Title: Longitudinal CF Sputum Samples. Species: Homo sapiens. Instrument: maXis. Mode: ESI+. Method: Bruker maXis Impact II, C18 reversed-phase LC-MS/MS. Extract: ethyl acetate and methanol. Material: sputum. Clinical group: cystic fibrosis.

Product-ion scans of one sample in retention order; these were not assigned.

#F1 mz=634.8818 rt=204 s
634.8804; 100
398.2773; 24
633.3254; 17
575.3546; 16
246.1444; 16
285.1898; 16
229.1538; 14
357.1758; 14
186.1279; 13
632.3367; 13
229.1189; 12
129.1048; 11
263.1417; 10
201.1330; 10
101.0752; 10
166.0905; 10
86.0986; 9
626.8508; 9
518.2323; 9
136.0785; 9
268.1814; 8
185.1619; 8
187.1102; 8
374.1761; 8
615.2953; 7
563.1670; 7
583.9425; 7
491.2250; 7
276.1379; 7
503.2122; 7
213.1580; 7
461.7342; 7
159.0721; 7
173.1275; 7
589.3221; 7
134.0575; 6

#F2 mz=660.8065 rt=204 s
365.1448; 100
202.0826; 48
658.3553; 38
415.2586; 30
657.3741; 27
231.1697; 26
585.2488; 22
279.1349; 21
478.2308; 21
502.2857; 21
280.1419; 20
585.7411; 20
215.1427; 18
132.1062; 16
366.1550; 15
657.8152; 14
403.2184; 14
230.1104; 13
594.2598; 13
554.8892; 12
535.7184; 12
657.4197; 12
474.1778; 12
589.3013; 12
249.1589; 12
562.1893; 11
347.1339; 11
337.1481; 11
526.7057; 10
618.2768; 10
254.1149; 10
654.8223; 10
609.3099; 10
620.9706; 10
263.1429; 10
592.1041; 10

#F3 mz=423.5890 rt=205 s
186.1241; 100
129.1041; 94
283.1400; 75
398.2720; 50
285.1904; 42
267.1805; 35
299.2072; 26
370.2805; 23
227.1009; 22
197.1653; 22
413.2564; 21
196.1099; 20
300.1657; 20
266.1114; 20
110.0745; 20
199.1070; 18
395.2320; 17
86.1016; 17
84.0837; 16
369.2437; 15
215.1403; 15
382.2426; 15
265.1280; 14
399.2776; 13
102.0598; 12
256.1640; 12
233.1531; 12
281.1954; 11
257.1974; 10
412.2155; 10
104.0556; 10
237.1231; 10
396.2180; 9
268.1859; 9
185.1638; 9
311.1329; 9

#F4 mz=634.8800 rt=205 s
634.8799; 100
398.2751; 31
186.1254; 23
575.3525; 23
285.1934; 22
399.2847; 17
84.0851; 12
267.1797; 11
233.1508; 9
369.2427; 8
173.1234; 7
370.2779; 7
587.7261; 7
217.1142; 7
632.3160; 7
215.1032; 7
633.3516; 7
357.1729; 6
263.1436; 6
229.1179; 6
347.1774; 6
197.1657; 6
408.1770; 6
561.8571; 6
177.1148; 6
523.2556; 6
235.1084; 6
120.0828; 6
187.0931; 6
244.0876; 5
396.2247; 5
370.1778; 5
383.6889; 5
429.2352; 5
531.7974; 5
507.9221; 5

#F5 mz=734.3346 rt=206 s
734.3323; 100
129.1062; 12
415.2618; 7
732.3444; 6
414.1967; 6
732.4186; 5
675.0205; 5
665.6697; 5
573.2950; 4
651.3484; 4
614.7487; 4
597.6167; 4
372.1849; 4
326.1727; 4
396.6746; 4
729.4319; 4
705.0334; 4
394.1485; 4
631.3305; 4
416.2965; 4
454.2416; 4
576.5312; 4
274.1014; 4
526.2194; 4
547.7457; 4
617.2944; 4
602.2582; 3
167.0861; 3
327.1360; 3
546.1889; 3
587.3291; 3
731.0172; 3
330.1020; 3
686.3203; 3
446.2669; 3
593.3158; 3

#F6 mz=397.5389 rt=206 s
188.0719; 100
294.1654; 85
260.1434; 70
333.1757; 49
159.0912; 44
266.1717; 40
246.1447; 38
324.6630; 35
146.0605; 34
226.1177; 32
295.1719; 27
139.1001; 25
189.0748; 25
372.1908; 23
388.6900; 23
277.1411; 22
374.6911; 19
325.1641; 18
389.1890; 18
380.1796; 17
375.1954; 17
355.1696; 17
391.2173; 14
333.6803; 13
140.0837; 13
249.1474; 13
205.0985; 13
115.0893; 12
183.1521; 12
132.0801; 11
252.1454; 11
267.1721; 11
235.1190; 10
338.1361; 10
144.0820; 10
389.6893; 9

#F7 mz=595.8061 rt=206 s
595.8058; 100
388.6890; 96
389.1921; 60
415.2326; 54
493.7588; 51
437.2241; 42
205.1006; 33
494.2616; 31
188.0729; 27
211.1442; 22
494.7620; 20
374.6961; 19
294.1637; 17
479.7639; 16
416.2375; 16
437.7231; 15
183.1498; 15
159.0914; 14
133.0923; 13
295.1747; 11
243.1305; 11
458.5595; 11
136.0777; 10
480.2640; 10
389.6964; 9
324.6660; 9
438.2242; 9
184.1562; 9
591.2607; 9
277.1454; 9
586.8102; 9
480.7720; 8
483.2238; 8
519.2689; 8
168.1590; 7
201.1208; 7

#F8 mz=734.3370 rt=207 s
734.3376; 100
416.2553; 19
732.4359; 19
518.2159; 16
621.2783; 15
415.2472; 14
423.2232; 13
732.3589; 13
731.4150; 13
702.8308; 12
725.3038; 11
627.6859; 11
615.3535; 11
675.8564; 10
417.2552; 10
547.2671; 10
480.8872; 9
506.2877; 9
523.3763; 9
731.9945; 9
301.1136; 9
624.8192; 9
665.3462; 9
474.1917; 9
605.2644; 9
562.3253; 9
552.0254; 9
722.8581; 9
507.6985; 9
730.3408; 9
573.2776; 8
524.3183; 8
732.2994; 8
229.1486; 8
229.1801; 8
702.3224; 8

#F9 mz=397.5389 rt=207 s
188.0700; 100
294.1651; 87
260.1428; 44
146.0614; 41
246.1457; 38
324.6605; 37
266.1719; 31
226.1174; 25
277.1390; 22
139.1021; 22
333.1713; 21
115.0900; 21
84.0481; 19
388.6913; 18
120.0828; 18
110.0729; 16
374.6960; 15
295.1657; 15
205.0988; 14
333.6790; 14
189.0724; 14
325.1628; 14
198.1244; 13
372.1884; 13
101.0746; 12
249.1445; 12
252.1355; 11
159.0927; 10
118.0699; 10
258.1031; 10
355.1587; 9
391.2246; 9
288.1497; 9
203.1080; 8
136.0777; 8
232.1196; 8

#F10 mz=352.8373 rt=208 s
110.0734; 100
225.0961; 50
277.1413; 25
179.0906; 24
324.1474; 23
112.0886; 21
301.1509; 21
346.1724; 18
180.0793; 18
102.0582; 17
294.1697; 17
84.0481; 16
310.1594; 16
86.1005; 15
314.1405; 14
263.1411; 14
136.0753; 13
235.0947; 13
316.1669; 13
259.1071; 13
278.1483; 12
253.1589; 12
164.0941; 10
183.1107; 10
170.1273; 10
256.1318; 10
209.1015; 10
217.1440; 10
227.1113; 9
251.1157; 9
163.0905; 9
197.1026; 9
167.0911; 9
244.0915; 9
285.1634; 9
110.0979; 9

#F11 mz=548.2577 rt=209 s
136.0783; 100
281.1491; 37
201.1220; 25
118.0900; 18
215.1374; 15
133.0895; 12
219.1333; 10
247.1080; 10
302.1536; 9
137.0795; 9
509.2895; 9
86.1028; 8
258.1077; 8
388.1958; 8
173.1299; 8
362.4371; 7
502.1978; 7
293.1169; 7
132.1044; 7
229.1543; 7
541.2501; 7
430.1761; 7
343.6606; 7
398.2124; 7
231.0601; 7
141.0698; 7
187.0725; 6
129.1105; 6
486.2265; 6
297.1556; 6
408.1882; 6
201.0912; 6
215.1008; 6
425.2054; 5
405.0787; 5
543.3034; 5

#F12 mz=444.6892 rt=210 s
136.0785; 100
127.0533; 18
229.1561; 16
279.1025; 16
137.0795; 16
129.1040; 15
132.1050; 14
110.0758; 13
394.1700; 13
377.1493; 13
225.0526; 12
250.1171; 12
187.1446; 12
86.1003; 12
229.1154; 12
145.0618; 11
308.1259; 11
184.0708; 10
221.0920; 10
201.0834; 10
230.0715; 10
166.0867; 10
314.2189; 9
422.1680; 9
318.1058; 9
261.0943; 9
201.1333; 9
181.0610; 9
378.1493; 9
173.1346; 8
233.1044; 8
263.1537; 8
284.1637; 8
431.1485; 8
375.1809; 8
120.0889; 8

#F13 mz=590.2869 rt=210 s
239.1061; 100
136.0769; 71
133.0887; 59
182.0818; 57
439.2267; 42
293.1144; 41
177.1109; 30
421.2207; 23
458.2191; 21
350.1320; 19
531.2062; 18
240.1055; 16
440.2207; 15
422.2155; 15
211.1457; 14
102.0617; 14
193.0989; 13
340.1590; 13
165.0550; 13
201.1233; 12
536.2902; 12
587.9722; 12
89.0613; 12
129.1048; 11
395.2029; 11
227.1794; 10
322.1451; 10
406.7148; 10
265.1173; 10
304.1320; 10
229.1546; 10
588.2947; 10
187.0665; 10
348.1724; 9
332.1211; 9
368.1400; 9

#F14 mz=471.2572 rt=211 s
129.1041; 100
159.0926; 95
170.0617; 93
240.1345; 48
460.1931; 47
130.0667; 39
260.1980; 38
132.0824; 35
400.1104; 35
202.0866; 32
285.0838; 31
197.1290; 29
190.0680; 28
460.6965; 21
215.1415; 19
142.0677; 18
160.0986; 18
302.1108; 18
120.0827; 17
362.0977; 16
136.0775; 16
462.2002; 16
219.0868; 15
115.0554; 15
187.1078; 14
241.1363; 14
417.1451; 14
229.1555; 14
390.2358; 13
231.0696; 13
247.0748; 13
389.7239; 12
371.2263; 12
261.1942; 12
86.1006; 12
211.0694; 12

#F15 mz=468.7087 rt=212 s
159.0931; 100
129.1041; 53
170.0608; 51
260.1964; 39
240.1342; 30
190.0690; 29
460.1963; 24
132.0826; 22
130.0672; 16
185.1288; 16
231.0607; 15
157.1362; 15
86.1011; 13
400.1105; 12
104.0553; 11
285.0876; 11
202.0859; 10
160.0958; 10
258.1441; 8
417.1383; 7
460.6971; 7
268.1291; 7
132.1063; 7
389.2353; 7
286.1395; 7
147.1143; 6
468.7091; 6
362.1010; 6
84.0839; 6
219.0801; 6
243.1693; 6
203.0682; 5
417.1831; 5
142.0681; 5
143.0740; 5
371.2273; 5

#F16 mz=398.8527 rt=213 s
110.0736; 100
120.0829; 57
367.1319; 48
215.1432; 29
253.0938; 24
121.0880; 20
349.1253; 19
102.0555; 18
129.1017; 17
275.1256; 17
271.6974; 16
199.1772; 16
166.0885; 15
140.0848; 14
263.1425; 14
393.1814; 14
203.0667; 13
239.1285; 13
138.0659; 13
284.1328; 12
197.1050; 12
320.1379; 12
213.1204; 12
247.1245; 11
84.0858; 11
321.1616; 11
235.0820; 11
250.1136; 11
212.1073; 11
231.1713; 11
385.1707; 11
169.1003; 11
176.1184; 11
246.1427; 11
181.1056; 10
384.8559; 10

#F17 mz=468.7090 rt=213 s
159.0921; 100
129.1045; 48
170.0608; 34
240.1350; 26
190.0709; 25
260.1940; 23
157.1354; 22
132.0829; 20
400.1096; 18
130.0643; 17
136.0780; 15
110.0743; 13
104.0554; 12
231.0645; 12
362.0996; 11
285.0914; 11
185.1279; 10
302.1098; 9
261.0903; 9
258.1406; 8
101.1135; 8
132.1020; 8
169.0973; 8
160.0777; 8
167.0826; 8
120.0878; 8
147.1135; 7
84.0831; 7
201.1209; 7
191.0675; 7
215.1402; 7
160.0938; 7
183.1121; 7
268.1342; 7
86.1014; 6
371.2298; 6

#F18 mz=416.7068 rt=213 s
263.1390; 100
110.0729; 93
416.7097; 80
129.1043; 62
334.1659; 58
294.1672; 55
272.1440; 44
277.1344; 42
198.1124; 42
406.1816; 42
235.1200; 38
173.1274; 31
136.0778; 28
252.1442; 27
185.1304; 26
286.1466; 25
212.1094; 25
343.1745; 23
226.1167; 23
395.2073; 23
264.1378; 22
159.0929; 21
248.1290; 20
312.1747; 20
388.1727; 19
225.0995; 18
231.1229; 18
405.2191; 18
140.0832; 18
186.1235; 18
120.0849; 18
137.0806; 18
157.1131; 17
233.1503; 17
400.1664; 17
116.0884; 16

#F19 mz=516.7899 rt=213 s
145.0985; 100
286.1772; 88
173.0919; 83
188.0718; 70
129.1027; 63
136.0841; 46
120.0834; 45
338.6857; 44
205.1007; 43
286.1449; 41
201.1227; 36
357.2106; 33
284.1961; 33
268.1260; 31
235.1210; 31
185.1248; 30
229.1547; 28
260.1973; 27
86.0995; 27
364.1639; 27
345.1643; 26
159.0910; 26
187.1102; 26
399.1705; 24
330.1525; 23
146.0977; 21
514.3677; 20
241.1557; 20
417.1740; 19
341.1856; 19
388.1950; 19
167.0802; 18
511.9568; 18
233.1499; 18
263.1339; 18
101.0758; 18

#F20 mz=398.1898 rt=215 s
120.0836; 100
110.0764; 83
197.1052; 43
225.1025; 39
267.1085; 36
214.1163; 22
252.1421; 20
215.1406; 18
381.1739; 17
186.1286; 16
103.0576; 16
247.1332; 15
231.1305; 14
236.1152; 14
302.1674; 14
251.1212; 14
392.1950; 14
393.6945; 14
115.0889; 13
166.0671; 13
328.6625; 13
378.8381; 13
121.0857; 13
350.8328; 12
143.1200; 12
289.8542; 12
391.7189; 12
111.0805; 12
377.1969; 12
349.1247; 12
189.0952; 11
392.6772; 11
188.0697; 11
364.6908; 11
388.1721; 11
186.0945; 11

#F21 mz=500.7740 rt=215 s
215.1398; 100
173.1292; 98
159.0931; 35
201.1229; 28
229.1539; 24
302.1693; 22
315.1810; 22
286.1756; 22
132.1033; 20
486.2605; 20
170.0606; 19
298.1548; 18
136.0780; 18
120.0837; 17
272.1234; 16
238.1292; 14
110.0749; 14
428.2190; 14
129.1052; 14
185.0936; 13
400.2177; 13
118.0891; 12
487.2423; 12
254.1200; 12
299.1695; 12
401.2169; 11
185.1630; 11
166.0971; 10
371.2280; 10
325.1560; 10
387.1979; 10
450.7643; 10
369.1658; 10
257.1470; 9
268.1734; 9
334.1964; 9

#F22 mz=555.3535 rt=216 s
555.3521; 100
218.1511; 12
129.1021; 8
86.0985; 8
496.3546; 8
258.1443; 5
297.1483; 4
331.2323; 4
546.8444; 4
526.9681; 4
550.6317; 4
284.1258; 4
219.1512; 4
130.0873; 4
274.1164; 3
188.1565; 3
132.1042; 3
499.5908; 3
147.1147; 3
468.3524; 3
318.1244; 3
190.0802; 3
227.1682; 3
553.8199; 3
229.1548; 3
233.1738; 3
390.2443; 3
517.0236; 3
213.0891; 3
438.2302; 3
540.2885; 3
120.0859; 3
187.1017; 3
159.0792; 3
200.1405; 3
201.0904; 3

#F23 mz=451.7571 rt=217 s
173.1297; 100
120.0830; 29
351.7043; 25
187.1443; 25
143.1180; 22
86.1000; 18
136.0783; 18
174.1353; 18
110.0741; 18
254.1595; 17
302.1602; 16
401.2273; 16
352.2003; 15
373.2277; 15
384.2006; 15
201.1251; 15
238.1246; 15
450.2334; 14
302.1841; 13
230.0887; 13
129.1040; 13
286.1404; 13
229.1173; 12
281.1162; 12
167.0921; 11
202.1293; 11
279.1695; 11
215.1402; 11
185.0892; 10
212.1027; 10
157.0963; 10
230.1485; 10
216.1233; 10
245.1282; 10
165.0546; 10
159.0919; 9

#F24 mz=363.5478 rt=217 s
120.0832; 100
215.0823; 40
110.0739; 38
130.0681; 31
225.0961; 29
140.0825; 27
345.2224; 23
197.1012; 21
257.0907; 17
172.1112; 17
95.0646; 16
170.0648; 16
307.1043; 16
132.0792; 14
131.0717; 14
336.2170; 13
136.0805; 13
306.7005; 12
243.0762; 12
177.1005; 12
240.1326; 12
325.1954; 11
236.1586; 11
210.0662; 11
198.1063; 11
132.1054; 11
219.1507; 11
225.1741; 11
327.2050; 10
336.7177; 10
130.0892; 10
327.1576; 10
282.2027; 10
100.0664; 10
305.1408; 10
309.8570; 10

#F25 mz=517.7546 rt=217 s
188.0705; 100
183.1509; 45
205.0963; 42
345.1664; 37
235.1212; 33
120.0824; 32
509.2470; 26
510.2600; 26
136.0773; 23
359.1648; 20
241.0811; 19
159.0938; 19
483.2222; 18
492.2231; 18
86.1014; 17
226.1161; 16
132.0839; 16
129.1028; 14
284.1952; 14
474.2115; 14
197.1679; 14
346.1647; 14
415.2325; 13
302.1387; 13
211.1419; 12
491.2394; 12
189.0757; 12
267.1234; 11
339.2029; 11
195.1588; 11
311.1417; 11
223.1069; 10
401.7181; 10
265.1542; 9
432.1970; 9
465.2004; 9

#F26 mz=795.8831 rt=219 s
795.8834; 100
527.3534; 55
528.3572; 30
246.1818; 20
317.2153; 20
787.3713; 16
595.3448; 13
598.3904; 13
613.3582; 13
794.3813; 13
202.0781; 13
529.3651; 11
129.1037; 10
664.8060; 10
512.3171; 10
793.8987; 10
752.3729; 9
273.1239; 8
785.3112; 8
527.4039; 8
342.1451; 8
217.1345; 7
273.1580; 7
770.9059; 7
718.3123; 7
783.6388; 7
788.8372; 7
480.7367; 7
586.1544; 7
274.0891; 7
790.5777; 7
438.2011; 6
765.3763; 6
288.1504; 6
793.3693; 6
583.2469; 6

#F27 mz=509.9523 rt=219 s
509.9544; 100
129.1040; 52
226.1200; 43
120.0839; 38
386.1719; 32
229.1564; 30
279.1685; 26
186.1265; 22
121.0853; 21
504.2799; 18
201.1234; 16
203.0659; 15
277.1143; 15
204.1370; 15
136.0772; 14
209.0935; 13
159.0939; 13
343.1606; 13
303.2017; 13
147.1134; 12
347.1546; 12
487.2419; 12
369.1521; 12
213.1566; 11
219.1157; 11
507.2707; 11
102.0607; 10
247.0758; 10
137.0902; 10
118.0893; 10
490.2793; 10
412.2990; 10
290.1570; 9
416.2900; 9
243.1458; 9

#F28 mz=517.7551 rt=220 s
120.0835; 100
188.0714; 36
233.1494; 31
177.1023; 27
132.1014; 26
205.0948; 23
351.2143; 21
101.0792; 21
310.1596; 21
284.2012; 20
102.0548; 20
463.2241; 18
183.1488; 17
451.2054; 17
215.1370; 16
129.1100; 16
203.1051; 15
136.0767; 15
350.1739; 15
187.1510; 15
206.0978; 14
187.0782; 14
248.1119; 14
157.0972; 13
207.1125; 13
175.0719; 13
286.1525; 13
298.1371; 12
423.1859; 12
281.1497; 12
297.1588; 12
302.1207; 12
243.1319; 12

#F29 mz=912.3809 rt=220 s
415.2533; 100
837.8385; 43
502.2894; 35
912.3906; 30
769.3337; 25
416.2579; 22
838.3267; 21
503.2801; 21
231.1719; 21
847.3420; 17
789.3429; 17
846.8224; 17
555.2502; 16
798.3448; 15
670.2779; 15
770.3337; 14
846.8573; 12
903.3799; 12
797.8466; 11
284.1572; 9
631.3162; 9
908.9546; 9
863.3992; 8
611.2607; 8
415.3098; 8
864.8956; 8
86.1057; 8
760.3745; 8
838.3829; 7
840.8219; 7
398.2169; 7
244.1013; 7
898.4363; 7
482.2182; 7
649.7764; 7
575.2612; 7

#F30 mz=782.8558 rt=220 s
782.8511; 100
717.3042; 30
780.3985; 21
660.7583; 21
708.7930; 20
708.3091; 19
779.8786; 18
661.7726; 16
461.2572; 14
371.1932; 13
132.1010; 12
717.8068; 12
332.2158; 12
773.9090; 12
779.3853; 12
767.4597; 11
486.7853; 10
699.2976; 10
378.1525; 10
529.2471; 10
501.2380; 10
89.0658; 10
734.4619; 10
721.6248; 10
256.1646; 9
615.2512; 9
400.1853; 9
415.2303; 9
542.9140; 9
245.1992; 9
654.6758; 9
718.2991; 9
780.6699; 9
772.3724; 9
774.3547; 9
651.7723; 9

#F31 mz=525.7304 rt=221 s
273.1333; 100
129.1039; 75
187.1087; 61
260.1965; 50
199.0884; 41
130.0667; 38
159.0941; 36
240.1337; 29
301.1264; 25
525.7272; 22
284.1008; 22
508.7014; 18
256.1089; 18
362.0999; 16
225.0639; 16
389.2385; 15
136.0770; 15
104.0548; 14
169.0767; 13
120.0822; 13
86.0996; 12
258.1395; 12
460.1966; 11
132.0830; 11
274.1349; 11
142.0612; 11
517.2141; 11
87.0587; 10
514.1546; 10
520.2748; 10
497.1325; 10
231.0609; 10
371.2261; 9
239.0779; 9
302.1217; 9
491.1671; 9

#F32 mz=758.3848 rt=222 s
758.3869; 100
203.1051; 28
456.2470; 22
185.1664; 20
136.0767; 18
343.1583; 18
756.3891; 15
756.4579; 15
755.3585; 14
756.3516; 14
650.9616; 13
361.2027; 12
203.1307; 11
511.7837; 11
262.1422; 11
428.2541; 11
751.3827; 11
633.3185; 11
540.2759; 10
704.3366; 10
733.8568; 10
717.0255; 10
605.7465; 10
722.7416; 10
734.2661; 10
749.4299; 10
583.0414; 10
413.1593; 10
722.3735; 10
229.1148; 10
539.8954; 10
665.0956; 10
695.0185; 10
187.1171; 9
269.1791; 9
485.2759; 9

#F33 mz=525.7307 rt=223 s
273.1332; 100
129.1040; 59
260.1964; 41
159.0929; 39
525.7274; 34
460.1927; 30
256.1075; 29
239.0792; 23
240.1350; 23
187.1124; 22
199.0879; 21
169.0769; 21
120.0822; 20
301.1263; 19
509.2019; 18
130.0670; 16
274.1364; 15
132.1012; 14
389.2432; 13
258.1432; 13
284.1005; 11
371.2298; 11
243.1694; 11
517.2191; 11
241.1358; 11
170.0592; 10
517.7183; 10
460.6956; 10
520.2744; 10
190.0715; 9
362.0984; 9
86.1002; 9
491.1387; 9
499.6982; 8
104.0565; 8
142.0619; 8

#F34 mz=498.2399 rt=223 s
320.1678; 100
334.1705; 99
498.2378; 81
334.6685; 62
182.0840; 60
369.7301; 57
424.2088; 49
393.6979; 48
212.1102; 44
136.0770; 42
233.1528; 41
394.2001; 40
320.6701; 40
384.2367; 39
426.2067; 37
110.0752; 36
120.0849; 36
408.2053; 35
395.2032; 34
229.1522; 32
272.1541; 31
286.1400; 29
394.7220; 29
217.1325; 25
243.1632; 25
132.0809; 24
290.1809; 22
186.0925; 22
255.1385; 21
186.0623; 21
298.6780; 21
165.0562; 20
405.2183; 20
183.1506; 20
219.1106; 20
211.0537; 20

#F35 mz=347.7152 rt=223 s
251.1488; 100
223.1577; 43
110.0729; 38
344.1695; 37
120.0818; 29
86.0986; 23
286.1494; 20
178.1323; 19
201.1262; 19
197.1282; 18
258.1541; 17
268.1713; 17
345.1741; 15
252.1460; 12
206.1314; 11
121.0459; 11
199.1481; 11
129.1055; 11
242.1505; 10
263.1351; 9
327.1457; 9
276.1104; 9
121.0869; 9
132.1019; 9
207.1134; 9
226.1238; 9
324.1347; 9
291.1216; 9
233.1457; 8
241.1678; 8
205.1431; 8
224.1208; 8
338.2243; 7
175.1248; 7
299.2137; 7
98.0287; 7

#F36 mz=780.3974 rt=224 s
780.3953; 100
778.3784; 42
279.1308; 33
776.6326; 24
777.4000; 23
778.3306; 19
476.2549; 19
747.9327; 17
231.1714; 16
341.1818; 15
678.8251; 15
778.8766; 14
629.3123; 14
582.7900; 14
629.0514; 14
561.2325; 14
504.2397; 13
540.7659; 13
461.2612; 13
420.1943; 13
505.2614; 13
777.4589; 13
536.7417; 12
227.1208; 12
697.3967; 12
415.2264; 12
579.2733; 12
651.7885; 12
685.4830; 12
436.2578; 12
776.4347; 12
330.1721; 11
518.5891; 11
631.3155; 11
617.9963; 11
695.4341; 11

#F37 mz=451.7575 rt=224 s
173.1299; 100
254.1604; 23
230.0785; 22
120.0843; 18
201.1237; 17
110.0742; 16
293.1595; 15
182.0807; 13
401.2300; 11
417.2462; 10
136.0780; 10
373.2347; 9
237.1387; 9
352.1999; 9
288.2011; 8
418.2482; 7
351.6945; 7
393.1825; 7
202.0865; 7
343.1607; 7
449.2380; 7
217.1319; 7
392.6780; 7
383.6936; 6
249.1244; 6
416.1958; 6
86.1016; 6
281.1152; 6
256.1337; 6
229.1534; 6
230.1570; 6
185.0927; 6
344.1917; 5
384.1954; 5
326.1364; 5
325.1394; 5

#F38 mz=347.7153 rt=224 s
251.1512; 100
110.0738; 61
223.1606; 55
286.1543; 52
120.0836; 32
344.1697; 30
86.1005; 22
252.1532; 22
263.1393; 22
178.1378; 21
302.1588; 19
241.1291; 13
290.1595; 13
249.1023; 12
319.1235; 12
322.1866; 12
132.1022; 12
179.1360; 11
242.1488; 11
138.0711; 11
206.1260; 11
265.0369; 10
233.1514; 9
289.0979; 9
141.1024; 9
166.0884; 8
250.8066; 8
308.1783; 8
164.0843; 8
236.1277; 8
136.0832; 8
258.1519; 8
141.1204; 7
163.0514; 7
234.1215; 7
339.1965; 7

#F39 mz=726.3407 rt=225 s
726.3360; 100
129.1043; 11
724.3696; 9
723.3583; 7
240.1345; 5
294.1779; 5
507.2229; 3
244.1298; 3
130.1080; 3
661.5336; 3
604.2914; 3
717.8290; 2
709.3306; 2
215.1374; 2
173.1359; 2
243.1323; 2
584.9260; 2
565.2919; 2
723.7422; 2
300.1872; 2
719.6655; 2
199.1095; 2
723.0332; 2
423.2194; 2
656.3376; 2
296.1825; 2
185.1670; 2
621.8539; 2
598.2274; 2
356.2156; 2
477.9069; 2
717.3299; 2
444.1728; 2
678.7912; 2
483.2758; 2
481.2356; 2

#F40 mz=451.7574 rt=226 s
173.1299; 100
254.1589; 22
230.0772; 21
201.1225; 18
351.6960; 16
417.2404; 16
401.2282; 14
302.1705; 12
120.0835; 11
174.1331; 10
449.2393; 9
184.0729; 9
86.0999; 8
185.0991; 7
288.2044; 7
136.0779; 6
110.0737; 6
293.1584; 5
433.2217; 5
202.0862; 5
182.0816; 5
281.1117; 5
271.1762; 5
259.1572; 5
237.1353; 5
352.2043; 4
384.1958; 4
212.0679; 4
304.1679; 4
373.2354; 4
128.1087; 4
284.1600; 4
326.1319; 4
263.1169; 4
279.1607; 4
399.2343; 4
